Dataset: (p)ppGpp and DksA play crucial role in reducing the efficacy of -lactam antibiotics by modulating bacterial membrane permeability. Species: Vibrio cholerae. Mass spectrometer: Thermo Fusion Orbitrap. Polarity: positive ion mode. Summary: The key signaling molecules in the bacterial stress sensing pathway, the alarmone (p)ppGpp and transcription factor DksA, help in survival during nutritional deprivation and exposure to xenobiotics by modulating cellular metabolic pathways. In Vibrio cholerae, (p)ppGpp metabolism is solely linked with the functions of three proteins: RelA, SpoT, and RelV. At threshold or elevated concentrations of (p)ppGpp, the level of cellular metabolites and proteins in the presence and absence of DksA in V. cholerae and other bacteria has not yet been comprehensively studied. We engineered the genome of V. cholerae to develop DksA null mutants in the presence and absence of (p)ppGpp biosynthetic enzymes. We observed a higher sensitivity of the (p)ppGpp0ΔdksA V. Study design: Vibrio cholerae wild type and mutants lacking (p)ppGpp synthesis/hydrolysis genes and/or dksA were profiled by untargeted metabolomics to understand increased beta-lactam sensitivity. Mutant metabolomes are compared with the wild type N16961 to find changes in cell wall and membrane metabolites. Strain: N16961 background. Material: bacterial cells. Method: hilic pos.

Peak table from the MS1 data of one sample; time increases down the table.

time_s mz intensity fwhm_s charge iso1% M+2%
459 215.2230 4.3e4 207 - - -
459 260.8498 1.6e4 21 - - -
459 238.8626 1.2e4 32 - - -
459 384.7802 1.2e4 14 - - -
459 302.8424 1.2e4 21 - - -
459 318.8033 1.0e4 11 - - -
459 235.1904 8.3e3 220 - - -
459 242.9045 7.9e3 21 - - -
459 380.7908 7.6e3 23 - - -
459 196.8700 7.4e3 21 - - -
459 424.7807 6.9e3 16 - - -
459 302.8606 6.8e3 21 - - -
459 358.8217 6.0e3 21 - - -
459 284.8763 5.8e3 12 - - -
459 506.7838 5.4e3 7 - - -
459 480.7601 5.4e3 12 - - -
460 432.2382 4.1e4 190 - - -
460 300.8631 1.8e4 25 - - -
460 336.7745 1.4e4 21 - - -
460 322.8322 1.1e4 21 - - -
460 398.7567 1.1e4 20 - - -
460 548.7814 8.5e3 14 - - -
460 366.8219 8.5e3 27 - - -
460 306.2428 6.8e3 717 - - -
460 544.7398 5.4e3 16 - - -
462 96.9219 3.5e4 119 - - -
462 276.8187 2.5e4 34 - - -
462 127.1231 2.4e4 41 - - -
462 334.7774 1.5e4 21 - - -
462 278.8159 1.5e4 30 - - -
462 274.2741 1.3e4 106 - - -
462 268.8055 9.0e3 35 - - -
462 364.8427 8.8e3 25 - - -
462 356.8295 7.4e3 35 - - -
462 122.0894 7.1e3 53 - - -
462 247.1653 6.8e3 46 - - -
462 402.7988 6.3e3 21 - - -
462 390.7437 6.2e3 25 - - -
462 460.7574 6.1e3 11 - - -
462 278.8810 6.0e3 23 - - -
464 162.8995 4.0e4 59 - - -
464 111.0554 1.8e4 105 - - -
464 276.8239 1.3e4 41 - - -
464 334.7824 1.2e4 34 - - -
464 148.0605 9.9e3 34 - - -
464 400.7543 8.7e3 25 - - -
464 522.7578 8.1e3 23 - - -
464 374.7956 7.6e3 41 - - -
464 116.0529 7.4e3 344 - - -
464 462.7546 6.3e3 14 - - -
464 376.7931 5.9e3 21 - - -
464 684.2029 5.9e3 9 - - -
466 393.2861 4.8e4 310 - - -
466 282.8396 3.0e4 41 - - -
466 415.2117 2.6e4 183 - - -
466 340.7983 2.5e4 27 - - -
466 98.9190 1.5e4 83 - - -
466 399.1446 1.2e4 21 - - -
466 342.7959 1.0e4 27 - - -
466 194.8729 1.0e4 34 - - -
466 312.7952 8.5e3 35 - - -
466 227.2231 7.2e3 73 - - -
466 202.8920 6.5e3 23 - - -
466 476.7313 6.4e3 44 - - -
466 434.7336 6.3e3 18 - - -
466 416.7282 5.8e3 50 - - -
467 234.8913 1.3e4 35 - - -
467 278.9555 9.7e3 73 - - -
467 376.2596 9.5e3 238 - - -
467 298.8710 8.4e3 35 - - -
467 221.1384 8.3e3 48 - - -
467 270.8027 8.3e3 34 - - -
467 354.7458 8.1e3 32 - - -
467 478.7286 6.6e3 23 - - -
469 158.9220 2.4e4 64 - - -
469 218.8600 2.4e4 48 - - -
469 138.0663 1.2e4 128 - - -
469 210.8469 1.2e4 39 - - -
469 204.2264 1.2e4 129 - - -
469 276.2534 9.7e3 82 - - -
469 141.1387 8.4e3 11 - - -
469 284.8378 6.7e3 35 - - -
469 314.7924 6.5e3 34 - - -
469 418.7727 6.5e3 71 - - -
469 220.8574 6.0e3 28 - - -
469 446.1202 6.0e3 12 - - -
469 440.7547 6.0e3 11 - - -
469 318.8347 6.0e3 32 - - -
469 342.7381 5.7e3 16 - - -
471 416.2150 9.5e3 90 - - -
471 414.7308 7.9e3 43 - - -
471 502.7550 6.4e3 23 - - -
471 320.8139 5.5e3 16 - - -
471 560.7136 5.5e3 21 - - -
473 316.8370 1.5e4 53 - - -
473 284.7794 1.4e4 48 - - -
473 195.1228 1.0e4 30 - - -
473 212.8440 9.1e3 44 - - -
473 370.7199 8.7e3 154 - - -
473 256.8338 8.3e3 48 - - -
473 218.8660 6.5e3 140 - - -
473 496.7340 5.7e3 20 - - -
474 274.8265 2.8e4 53 - - -
474 332.7851 1.8e4 41 - - -
474 356.7722 1.5e4 48 - - -
474 318.8163 1.0e4 43 - - -
474 360.9780 8.7e3 200 - - -
474 392.7488 8.0e3 48 - - -
474 315.2531 7.5e3 499 - - -
474 450.7075 6.0e3 35 - - -
474 236.8887 5.6e3 28 - - -
474 538.7317 5.4e3 32 - - -
476 216.8678 2.5e4 142 - - -
476 350.7512 1.8e4 35 - - -
476 294.7899 1.8e4 48 - - -
476 352.7484 1.6e4 41 - - -
476 358.7698 8.9e3 80 - - -
476 376.7749 7.3e3 30 - - -
476 536.6873 6.7e3 28 - - -
476 262.9779 6.4e3 21 - - -
476 564.7556 6.3e3 23 - - -
476 110.0714 5.7e3 30 - - -
476 290.2771 5.7e3 30 - - -
476 380.8167 5.7e3 39 - - -
478 350.7565 1.0e4 71 - - -
478 484.2543 8.0e3 170 - - -
478 288.7739 6.8e3 89 - - -
478 86.0966 6.5e3 307 - - -
478 344.7353 6.2e3 35 - - -
478 216.2264 6.2e3 27 - - -
478 211.1918 5.7e3 44 - - -
480 122.0813 6.6e4 44 - - -
480 194.1176 4.9e4 769 - - -
480 358.9801 1.8e4 202 - - -
480 175.1329 1.4e4 41 - - -
480 254.8365 1.3e4 53 - - -
480 433.2416 1.1e4 144 - - -
480 138.9195 5.8e3 11 - - -
482 348.7591 1.4e4 71 - - -
482 184.1445 1.1e4 106 - - -
482 390.7695 8.2e3 53 - - -
482 430.7048 6.4e3 48 - - -
482 494.7027 6.3e3 48 - - -
482 580.7293 6.2e3 48 - - -
482 252.8575 6.0e3 46 - - -
483 156.0768 1.8e4 112 - - -
483 152.8883 1.1e4 48 - - -
483 315.2122 5.6e3 43 - - -
483 231.1591 5.5e3 14 - - -
485 366.7250 1.4e4 80 - - -
485 133.1336 1.2e4 44 - - -
485 452.7048 6.3e3 39 - - -
485 252.8627 6.1e3 23 - - -
485 274.2459 5.7e3 46 - - -
485 200.1838 5.5e3 39 - - -
485 466.6814 5.4e3 74 - - -
487 136.0618 5.8e4 754 - - -
487 196.8779 4.5e4 128 - - -
487 292.7926 2.6e4 51 - - -
487 263.2492 9.1e3 76 - - -
487 198.8760 8.8e3 55 - - -
487 426.6810 7.4e3 34 - - -
487 142.1339 7.1e3 90 - - -
487 468.6788 7.1e3 106 - - -
487 362.7067 5.9e3 71 - - -
487 294.8549 5.7e3 48 - - -
489 234.8339 2.1e4 220 - - -
489 298.8136 1.7e4 264 - - -
489 328.7692 1.1e4 66 - - -
489 115.0503 7.2e3 247 - - -
489 394.7464 7.1e3 48 - - -
490 332.8109 9.8e3 124 - - -
490 392.7670 6.3e3 53 - - -
492 292.7979 1.2e4 279 - - -
492 404.6990 8.6e3 46 - - -
492 330.7664 8.3e3 103 - - -
492 306.7399 8.0e3 66 - - -
494 188.1281 6.9e3 37 - - -
496 308.7665 2.4e4 405 - - -
496 161.1285 2.2e4 9 - - -
496 195.1227 8.3e3 18 - - -
496 242.2843 7.5e3 303 - - -
498 270.8105 1.6e4 152 - - -
498 306.7872 8.8e3 147 - - -
498 144.1020 7.3e3 35 - - -
499 368.7224 1.7e4 74 - - -
499 346.7405 1.2e4 122 - - -
499 272.8080 8.9e3 188 - - -
501 290.8004 2.1e4 284 - - -
501 255.2431 9.4e3 254 - - -
501 442.6550 8.1e3 41 - - -
501 358.7121 6.4e3 34 - - -
501 556.7031 6.0e3 82 - - -
501 104.0788 5.7e3 43 - - -
501 96.0445 5.5e3 158 - - -
501 207.1591 5.5e3 94 - - -
503 72.0809 3.9e4 60 - - -
503 133.0972 7.8e3 18 - - -
503 308.7845 6.2e3 156 - - -
505 132.1020 1.5e4 735 - - -
